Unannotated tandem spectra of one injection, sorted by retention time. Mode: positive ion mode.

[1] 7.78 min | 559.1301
m/z (Th)	Relative
559.129	100.0
556.357	16.4
557.357	6.5
357.056	3.8
283.039	2.0
555.352	1.8
133.078	1.5
227.025	1.4
496.330	1.2
301.045	1.2
287.002	1.2
215.164	1.1
225.044	1.1
539.356	1.0
121.077	0.9
284.995	0.9
228.049	0.9
355.072	0.9
327.235	0.8
226.040	0.8
165.104	0.8
273.090	0.8
339.179	0.8
85.001	0.8
356.070	0.8
109.075	0.8

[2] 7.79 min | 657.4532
m/z (Th)	Relative
657.452	100.0
655.398	23.6
373.192	10.8
355.180	10.6
534.524	10.0
339.185	9.4
341.200	9.1
516.508	7.1
357.194	7.0
278.272	6.3
325.203	4.1
340.189	3.9
371.173	3.6
359.209	3.4
517.518	3.3
374.197	3.2
654.556	3.2
655.571	2.5
356.182	2.4
280.252	2.3
337.166	2.2
343.215	2.1
535.523	2.0
325.169	2.0
375.201	1.9
327.218	1.9
262.238	1.7
641.426	1.6
532.505	1.5
353.186	1.5
353.167	1.4
339.242	1.4
654.398	1.4
324.189	1.3
637.392	1.3
93.042	1.2

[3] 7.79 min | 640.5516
m/z (Th)	Relative
640.551	100.0
297.195	27.1
500.481	25.4
325.206	25.4
339.185	23.1
262.240	20.9
518.490	20.0
84.999	15.9
637.391	9.8
502.494	9.5
520.505	9.2
280.250	8.9
264.254	7.9
501.482	7.9
327.220	7.8
341.200	7.7
109.075	7.6
323.187	7.1
340.190	6.0
519.493	6.0
638.407	5.9
355.182	5.8
357.195	5.6
177.144	5.5
326.209	4.6
107.059	4.1
105.045	4.0
337.167	4.0
298.201	3.8
324.196	3.8
256.249	3.6
338.175	3.6
285.270	3.5
638.474	3.4
121.078	3.4
195.154	3.0

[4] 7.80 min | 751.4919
m/z (Th)	Relative
301.204	100.0
450.269	72.0
302.207	27.1
297.136	24.7
451.273	23.1
361.267	9.7
449.260	7.7
751.492	7.5
176.098	5.7
184.056	5.7
298.139	4.9
452.275	4.4
749.467	4.3
365.201	4.0
611.542	3.2

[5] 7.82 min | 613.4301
m/z (Th)	Relative
613.426	100.0
327.220	37.7
325.206	20.9
326.210	11.5
328.221	10.7
611.416	7.9
315.189	3.3
555.342	3.2
173.116	2.6
147.096	2.4
145.077	2.4
309.209	2.4
610.405	2.3
149.075	2.2
360.214	2.2
189.107	2.1
203.090	2.1
558.015	2.1
610.355	2.1
107.061	2.0
223.082	1.8
225.110	1.8
323.188	1.8
596.474	1.8
331.204	1.7
136.026	1.7
175.128	1.7
283.152	1.7
135.056	1.5
215.062	1.5
341.197	1.5
183.097	1.5
347.203	1.4
248.092	1.4
295.197	1.4
327.136	1.4

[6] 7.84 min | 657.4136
m/z (Th)	Relative
657.414	100.0
373.192	54.2
655.397	32.6
341.201	24.5
357.195	19.9
355.180	18.8
339.183	17.9
374.196	13.7
516.512	11.5
534.518	10.5
340.192	9.4
343.214	9.3
371.176	8.9
323.188	8.2
654.568	8.0
278.274	7.9
375.207	7.5
353.162	6.8
654.389	6.5
325.204	6.3
655.573	5.9
280.254	5.7
641.416	4.9
358.199	4.2
337.163	4.0
311.151	4.0
327.222	3.9
342.204	3.9
356.182	3.7
359.206	3.6
535.521	3.5
353.201	3.5
532.506	3.5
517.510	3.2
107.061	3.2
327.184	3.0

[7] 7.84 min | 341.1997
m/z (Th)	Relative
341.200	100.0
339.185	15.5
133.080	10.2
339.215	8.7
107.061	8.2
203.088	7.7
144.997	6.4
284.281	6.3
172.977	6.3
142.968	5.7
184.993	5.5
213.149	5.3
265.183	5.2
197.041	4.9
147.098	4.8

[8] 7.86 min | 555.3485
m/z (Th)	Relative
555.348	100.0
381.293	13.9
223.046	3.4
553.339	3.1
355.061	3.0
382.294	3.0
427.313	2.4
553.378	2.2
285.001	1.9
225.033	1.8
159.099	1.7
553.243	1.7
299.047	1.4
355.182	1.4
537.374	1.3
251.109	1.2
203.127	1.2
552.335	1.1
173.114	1.1
251.074	1.1
272.139	1.1
495.324	1.1
121.076	1.1
296.323	1.0
358.056	1.0
95.023	1.0
285.998	1.0
441.257	1.0
552.650	1.0
281.042	1.0
107.059	0.9
165.071	0.9
275.106	0.9
485.326	0.9

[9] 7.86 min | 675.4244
m/z (Th)	Relative
675.422	100.0
673.409	76.7
355.178	32.9
339.184	31.0
357.196	29.2
373.192	28.4
371.178	28.2
341.198	23.4
343.215	20.5
672.432	16.7
340.189	12.8
359.213	12.1
547.525	12.0
356.185	11.6
389.187	11.2
342.201	10.5
530.524	9.6
372.178	9.6
413.223	9.4
323.184	8.3
655.405	8.2
243.160	7.7
353.172	7.3
309.172	7.2
311.186	7.1
375.204	7.0
615.407	6.9
391.203	6.7
369.200	6.6
501.482	6.5
187.093	6.4
263.246	6.4
659.417	6.3
617.417	6.2
548.538	6.2
374.191	6.1

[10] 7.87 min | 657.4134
m/z (Th)	Relative
657.413	100.0
339.184	59.7
655.398	38.3
373.191	34.5
534.522	34.1
355.180	32.1
341.199	27.8
278.274	24.1
516.509	23.6
654.566	19.0
357.198	17.1
325.204	16.1
343.216	15.6
280.256	12.6
340.190	11.7
371.175	11.2
359.209	10.0
654.390	9.7
323.190	8.5
262.238	8.3
517.515	7.9
374.196	6.5
279.277	6.4
344.219	6.4
342.207	6.3
375.204	6.2
641.412	6.0
327.182	5.9
109.076	5.6
353.200	5.4
353.161	5.3
535.525	4.9
514.490	4.9
655.571	4.9
376.211	4.4
145.079	4.2

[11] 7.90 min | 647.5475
m/z (Th)	Relative
522.522	100.0
523.526	36.2
520.506	27.6
264.256	26.3
502.495	26.1
645.450	16.7
521.508	12.9
503.497	12.0
280.253	11.6
644.440	11.3
341.199	7.7
519.497	7.2
501.482	6.6
265.260	5.8
504.507	5.8
524.530	4.6
262.241	4.4
327.218	3.8

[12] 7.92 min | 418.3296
m/z (Th)	Relative
124.019	100.0
299.190	34.7
123.094	20.5
109.077	20.0
390.326	19.6
105.044	19.6
318.270	18.6
336.282	15.6
121.077	14.4
157.078	12.1
147.096	12.0
145.080	11.8
402.278	11.7
123.056	10.0
199.128	9.2
135.093	8.4
69.039	8.0
201.111	8.0
271.193	7.6
95.060	7.4
161.076	7.1
216.126	6.7
418.330	6.6
185.114	6.5
300.198	6.5
83.059	6.4
125.033	6.4
159.096	6.2
217.107	6.2
416.301	6.2
187.134	5.9
169.082	5.7
319.271	5.4
152.125	5.2
107.058	5.1
169.054	4.9

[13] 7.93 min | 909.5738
m/z (Th)	Relative
909.574	100.0
459.304	14.0
906.533	12.8
849.548	6.6
907.540	6.4
905.528	5.5
501.245	5.5
850.554	4.5
851.558	4.0
460.308	3.2
445.259	2.8
184.057	2.4
852.558	2.3
473.245	2.2
502.245	2.1
474.255	1.4
381.197	1.3
390.028	1.3
853.569	1.2
207.986	1.2
473.298	1.2
755.428	1.2
459.232	1.1
325.207	1.1
441.227	1.1
891.567	1.0
504.338	1.0
587.544	1.0
518.488	1.0
605.384	0.9
653.315	0.9
723.596	0.9
839.499	0.9
548.537	0.9
343.223	0.9
283.008	0.8

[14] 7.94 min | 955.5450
m/z (Th)	Relative
955.543	100.0
679.333	10.5
680.337	4.2
541.371	2.4
793.497	1.2
333.236	1.1
681.339	0.9
104.083	0.8
486.253	0.8
517.278	0.7
347.085	0.7
437.186	0.5
794.490	0.5

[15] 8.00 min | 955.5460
m/z (Th)	Relative
955.545	100.0
541.370	19.8
440.313	11.1
653.315	7.4
542.374	6.0
705.349	2.7
654.317	2.3
437.188	2.1
793.492	1.9
441.317	1.8
543.377	1.3
128.120	1.1
706.348	1.0
347.086	0.8
655.312	0.7
794.491	0.7
679.326	0.6
184.056	0.6

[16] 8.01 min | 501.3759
m/z (Th)	Relative
485.331	100.0
499.367	60.2
165.107	39.9
157.026	38.5
137.074	37.5
96.995	34.0
481.251	33.7
95.062	30.2
105.044	28.9
366.161	28.2
145.029	23.7
499.455	23.4

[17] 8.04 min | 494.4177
m/z (Th)	Relative
366.293	100.0
367.296	23.5
224.186	20.2
348.281	7.5
494.418	5.3
278.201	4.5
225.187	3.1

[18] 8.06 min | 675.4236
m/z (Th)	Relative
675.424	100.0
673.409	55.1
547.528	26.1
529.515	23.5
339.186	22.5
341.202	22.4
355.180	21.1
343.214	18.3
373.189	18.2
615.404	17.7
357.195	15.5
340.189	14.0
356.186	12.4
403.256	11.9
672.423	11.9
371.177	11.1
548.534	10.5
262.241	10.3
616.405	10.2
359.212	9.8
389.188	9.7
325.206	7.3
374.198	6.7
342.207	6.6
528.511	6.5
337.171	5.6
530.518	5.6
358.195	5.6
315.181	5.5
375.207	5.4
308.285	5.3
657.420	5.1
672.511	5.1
313.168	4.9
587.331	4.8
391.205	4.7

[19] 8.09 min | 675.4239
m/z (Th)	Relative
675.423	100.0
673.411	54.3
547.528	37.3
529.513	28.3
615.403	28.1
373.193	25.9
357.195	23.8
341.200	23.6
339.185	22.7
355.181	17.9
263.244	17.7
262.242	15.2
672.392	13.5
389.190	12.6
371.175	12.1
343.214	10.9
616.403	10.4
530.522	9.8
359.211	9.0
356.182	8.7
548.532	8.5
119.061	6.6
654.543	6.5
657.414	6.2
546.526	5.7
161.116	5.7
327.220	5.7
528.513	5.7
327.181	5.6
325.206	5.5
372.175	5.5
375.201	5.2
374.194	5.1
387.173	5.1
541.365	5.0
323.184	4.8

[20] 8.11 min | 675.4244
m/z (Th)	Relative
675.425	100.0
673.412	54.8
547.526	29.9
529.516	26.9
339.184	20.6
262.241	19.2
373.190	18.9
530.524	16.4
341.204	15.4
355.178	14.6
371.178	12.7
263.242	12.3
357.194	11.7
672.413	10.9
356.181	10.4
615.396	10.2
548.533	9.3
325.207	8.5
375.206	7.9
528.518	7.8
389.185	7.6
343.220	7.4
327.219	7.1
616.402	5.5
657.419	5.5
308.285	5.1
541.365	4.9
184.054	4.8
359.210	4.8
264.258	4.7
327.183	4.6
340.192	4.5
546.520	4.3
672.504	4.2
342.202	4.2
149.109	4.2

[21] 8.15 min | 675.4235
m/z (Th)	Relative
675.424	100.0
673.412	35.7
547.525	30.3
529.515	23.7
339.185	15.3
341.202	14.5
262.241	13.3
357.193	12.5
355.180	11.3
343.215	11.1
263.244	11.0
548.535	11.0
373.191	8.4
389.186	8.1
530.519	7.7
528.522	7.0
546.527	6.9
672.416	6.8
356.184	6.0
340.188	5.9
391.201	5.7
359.210	5.6
657.409	5.2
374.195	4.6
243.157	4.6
371.173	4.5
615.405	4.1
390.191	3.8
244.158	3.8
227.127	3.6
403.249	3.6
191.052	3.4
552.533	3.3
345.202	3.3
617.408	3.2
231.085	3.2

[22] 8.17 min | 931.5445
m/z (Th)	Relative
931.544	100.0
566.551	16.2
184.055	10.6
567.552	9.2
679.337	7.6
625.426	5.6
451.249	4.7
928.609	4.5
504.341	4.4
104.083	4.3
627.430	4.2
333.233	4.2
927.624	4.2
517.272	4.1
873.555	4.1
447.286	4.0
85.073	3.9
368.050	3.7
257.178	3.7
221.145	3.6
656.340	3.6
914.579	3.5
423.233	3.4
300.282	3.4
929.697	3.3
765.449	3.3
106.023	3.1
235.138	3.0
655.329	3.0
319.118	2.9
675.443	2.9
249.150	2.8
210.129	2.8
489.242	2.8
927.546	2.8
631.392	2.7

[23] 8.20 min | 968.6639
m/z (Th)	Relative
968.664	100.0
544.361	57.2
545.365	21.5
562.373	19.5
314.089	10.7
563.376	8.3
104.082	5.7
546.367	3.1
132.079	2.3
688.297	1.8
184.054	1.7

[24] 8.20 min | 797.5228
m/z (Th)	Relative
333.235	100.0
184.055	81.4
161.113	27.8
334.236	25.9
267.198	23.6
241.181	23.4
201.147	19.7
104.081	18.7
133.078	18.5
159.097	16.6
145.080	16.2
93.044	16.2
147.095	16.0
119.060	15.7
91.026	14.6
359.252	14.4
131.062	14.1
285.207	14.1
149.111	13.4
95.059	12.2
225.149	12.0
173.113	11.9
171.097	11.8
132.079	11.8
121.078	11.2
259.188	11.2
495.291	11.1
197.119	10.7
163.129	10.5
185.114	9.9
432.266	9.4
117.046	9.3
360.247	9.0
283.195	8.9
794.566	8.9
143.064	8.9

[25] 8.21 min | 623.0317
m/z (Th)	Relative
623.032	100.0
540.005	88.4
477.986	32.4
558.015	28.6
393.965	19.1
475.990	17.6
455.984	17.3
413.972	10.8
415.967	10.1
541.006	10.1
331.945	10.0
351.951	7.7
457.978	5.8
289.932	5.4
329.948	4.0
478.984	3.8
353.948	3.8
290.916	3.6
325.203	3.5

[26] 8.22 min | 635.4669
m/z (Th)	Relative
339.183	100.0
635.467	85.4
355.180	67.0
633.418	64.0
123.092	58.5
159.097	56.2
333.231	53.0
147.098	52.4
323.190	51.9
135.094	46.0
353.164	46.0
173.114	45.8
632.490	44.0
325.212	43.0
175.128	42.7
119.061	40.4
337.167	40.4
301.204	39.2
161.112	37.2
340.193	35.3
146.087	34.7
107.060	34.5
151.091	34.4
105.045	33.2
187.129	33.2
81.040	32.6
199.091	32.3
328.223	32.1
213.147	31.3
205.069	31.1
201.146	29.8
267.202	29.6
299.192	29.6
315.182	29.4
285.210	27.9
175.092	27.5

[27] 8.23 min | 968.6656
m/z (Th)	Relative
968.666	100.0
544.363	64.8
545.366	22.2
562.372	21.2
314.090	9.0
563.375	8.1
104.081	7.0
132.079	4.5
546.366	3.8

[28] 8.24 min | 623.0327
m/z (Th)	Relative
623.033	100.0
540.004	78.6
477.986	34.3
558.015	29.3
475.991	18.4
393.965	17.4
455.983	17.1
415.967	11.2
413.972	10.5
331.945	10.3
541.007	9.7
351.952	8.5
457.979	6.0
289.932	5.4
287.936	4.1
353.948	4.1
478.984	4.0
395.961	3.7
269.924	3.7
373.958	3.6

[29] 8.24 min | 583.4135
m/z (Th)	Relative
183.099	100.0
157.081	73.0
145.080	63.9
171.099	60.9
209.115	52.6
119.062	49.9
133.078	45.9
185.115	45.7
143.064	44.1
173.114	42.6
197.117	42.3
249.150	35.0
263.165	34.4
147.095	33.1
159.097	33.0
121.078	31.7
211.133	30.8
107.060	30.2
158.088	30.1
169.085	28.7
221.119	28.7
199.131	28.2
207.097	27.8
558.010	27.6
194.089	27.6
275.169	26.1
260.144	25.3
235.132	24.4
581.413	24.1
184.106	23.5
195.100	23.3
269.164	23.2
181.081	23.1
261.152	22.6
95.059	22.2
170.090	21.7

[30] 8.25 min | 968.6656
m/z (Th)	Relative
968.665	100.0
544.362	59.1
562.372	21.9
545.364	18.7
314.091	6.9
563.372	6.2
546.365	5.2
104.082	5.0
132.077	4.2

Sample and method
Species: Sarcophyton glaucum
MS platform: maXis
Study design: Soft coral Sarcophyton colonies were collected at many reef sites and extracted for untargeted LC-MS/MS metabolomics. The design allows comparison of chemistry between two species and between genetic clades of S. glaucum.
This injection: extract: dichloromethane-methanol (1:1); latitude and longitude as deposited: 7.18 N, 134.36 E; material: soft coral tissue, dried; genotype: clade F; method: C18 reverse phase, ESI positive, maXis
Dataset: Sarcophyton coral samples from Palau
